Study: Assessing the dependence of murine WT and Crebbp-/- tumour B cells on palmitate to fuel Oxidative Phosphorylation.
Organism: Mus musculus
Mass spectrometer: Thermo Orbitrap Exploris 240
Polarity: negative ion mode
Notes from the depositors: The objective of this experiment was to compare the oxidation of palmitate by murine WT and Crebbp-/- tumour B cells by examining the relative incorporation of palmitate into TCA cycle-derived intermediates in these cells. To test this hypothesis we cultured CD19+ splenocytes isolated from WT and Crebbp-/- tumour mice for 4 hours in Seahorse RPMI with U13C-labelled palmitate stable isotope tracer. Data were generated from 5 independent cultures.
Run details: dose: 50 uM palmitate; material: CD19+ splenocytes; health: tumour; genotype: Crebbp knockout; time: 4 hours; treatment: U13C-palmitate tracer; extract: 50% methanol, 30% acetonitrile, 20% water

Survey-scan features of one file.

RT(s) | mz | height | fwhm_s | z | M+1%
682 | 195.033 | 2.0e5 | 51 | - | -
686 | 196.929 | 7.2e4 | 126 | - | -
686 | 215.056 | 5.5e4 | 126 | - | -
687 | 81.046 | 6.6e5 | 22 | - | -
693 | 140.072 | 5.8e4 | 180 | - | -
696 | 165.058 | 9.1e4 | 59 | - | -
697 | 193.026 | 4.9e5 | 7 | - | -
698 | 341.971 | 3.8e4 | 235 | - | -
699 | 229.072 | 4.0e4 | 136 | - | -
699 | 195.906 | 7.8e5 | 4 | 1 | 10
699 | 272.883 | 7.1e5 | 6 | - | -
699 | 117.929 | 5.7e5 | 5 | - | -
699 | 114.934 | 2.6e5 | 4 | - | -
699 | 273.883 | 1.5e5 | 6 | - | -
699 | 118.927 | 1.4e5 | 7 | - | -
700 | 192.911 | 2.6e5 | 6 | - | -
701 | 196.904 | 7.8e4 | 6 | - | -
701 | 199.061 | 4.0e4 | 222 | - | -
702 | 176.942 | 9.7e4 | 234 | - | -
702 | 294.868 | 3.8e4 | 98 | - | -
706 | 158.944 | 1.2e5 | 241 | - | -
708 | 272.883 | 7.4e5 | 4 | - | -
708 | 117.929 | 2.9e5 | 4 | - | -
708 | 192.911 | 2.7e5 | 4 | - | -
708 | 273.883 | 1.6e5 | 4 | - | -
708 | 350.860 | 1.2e5 | 4 | - | -
708 | 196.903 | 1.1e5 | 7 | - | -
708 | 114.934 | 1.0e5 | 4 | - | -
710 | 81.046 | 6.3e5 | 4 | - | -
710 | 216.934 | 3.6e4 | 216 | - | -
711 | 193.026 | 4.4e5 | 8 | - | -
713 | 192.920 | 1.3e5 | 237 | - | -
714 | 81.046 | 6.2e5 | 51 | - | -
714 | 258.891 | 6.3e4 | 240 | - | -
714 | 272.992 | 6.3e4 | 14 | - | -
715 | 272.883 | 4.8e5 | 4 | - | -
715 | 117.929 | 3.8e5 | 4 | - | -
715 | 192.911 | 2.0e5 | 4 | - | -
715 | 114.934 | 1.7e5 | 4 | - | -
715 | 196.903 | 8.2e4 | 5 | - | -
717 | 170.997 | 5.9e5 | 8 | - | -
717 | 170.082 | 4.1e4 | 303 | - | -
718 | 193.026 | 4.4e5 | 11 | - | -
718 | 307.995 | 1.1e5 | 118 | - | -
718 | 254.103 | 3.8e4 | 275 | - | -
720 | 243.087 | 4.4e4 | 202 | - | -
728 | 193.026 | 4.2e5 | 11 | - | -
731 | 224.093 | 4.1e4 | 300 | - | -
732 | 145.098 | 5.0e4 | 16 | - | -
735 | 235.954 | 5.8e4 | 154 | - | -
736 | 541.127 | 4.3e4 | 115 | - | -
737 | 195.033 | 1.4e5 | 9 | - | -
739 | 193.026 | 3.9e5 | 49 | - | -
741 | 112.937 | 4.8e4 | 17 | - | -
742 | 165.058 | 8.0e4 | 8 | - | -
743 | 272.883 | 4.7e5 | 4 | - | -
743 | 273.883 | 9.1e4 | 4 | - | -
745 | 196.976 | 5.9e4 | 11 | - | -
746 | 173.104 | 5.4e5 | 4 | - | -
748 | 293.176 | 4.7e4 | 200 | - | -
750 | 164.035 | 4.2e4 | 239 | - | -
751 | 174.955 | 4.7e4 | 137 | - | -
752 | 315.045 | 9.1e4 | 13 | - | -
752 | 165.058 | 7.7e4 | 12 | - | -
752 | 213.084 | 5.9e4 | 13 | - | -
752 | 504.151 | 5.6e4 | 12 | - | -
752 | 343.063 | 4.6e4 | 26 | - | -
752 | 253.077 | 4.3e4 | 11 | - | -
752 | 482.169 | 3.7e4 | 12 | - | -
752 | 331.010 | 3.6e4 | 14 | - | -
753 | 169.098 | 2.8e5 | 232 | - | -
753 | 293.063 | 1.9e5 | 14 | - | -
753 | 271.081 | 1.6e5 | 13 | - | -
753 | 362.148 | 9.0e4 | 13 | - | -
753 | 178.060 | 8.8e4 | 12 | - | -
753 | 413.022 | 4.0e4 | 13 | - | -
753 | 295.034 | 3.8e4 | 16 | - | -
754 | 195.086 | 3.2e5 | 13 | 1 | 8
754 | 131.083 | 2.4e5 | 12 | - | -
754 | 384.192 | 1.9e5 | 12 | 1 | 13
754 | 235.079 | 1.1e5 | 12 | - | -
754 | 229.062 | 9.3e4 | 12 | - | -
754 | 369.198 | 7.5e4 | 9 | - | -
754 | 173.958 | 7.1e4 | 147 | - | -
754 | 391.040 | 5.8e4 | 12 | - | -
754 | 347.216 | 4.9e4 | 9 | - | -
754 | 118.051 | 4.0e4 | 196 | - | -
754 | 301.051 | 3.7e4 | 14 | - | -
755 | 174.101 | 4.3e4 | 10 | - | -
755 | 309.028 | 4.1e4 | 12 | - | -
756 | 117.929 | 3.1e5 | 4 | - | -
756 | 272.883 | 2.1e5 | 4 | - | -
756 | 114.934 | 1.4e5 | 5 | - | -
756 | 192.911 | 1.1e5 | 4 | - | -
756 | 156.078 | 4.4e4 | 11 | - | -
757 | 238.108 | 1.7e5 | 335 | - | -
757 | 154.947 | 1.2e5 | 137 | - | -
757 | 232.925 | 7.8e4 | 139 | - | -
758 | 172.958 | 6.1e5 | 179 | - | -
759 | 165.058 | 7.4e4 | 7 | - | -
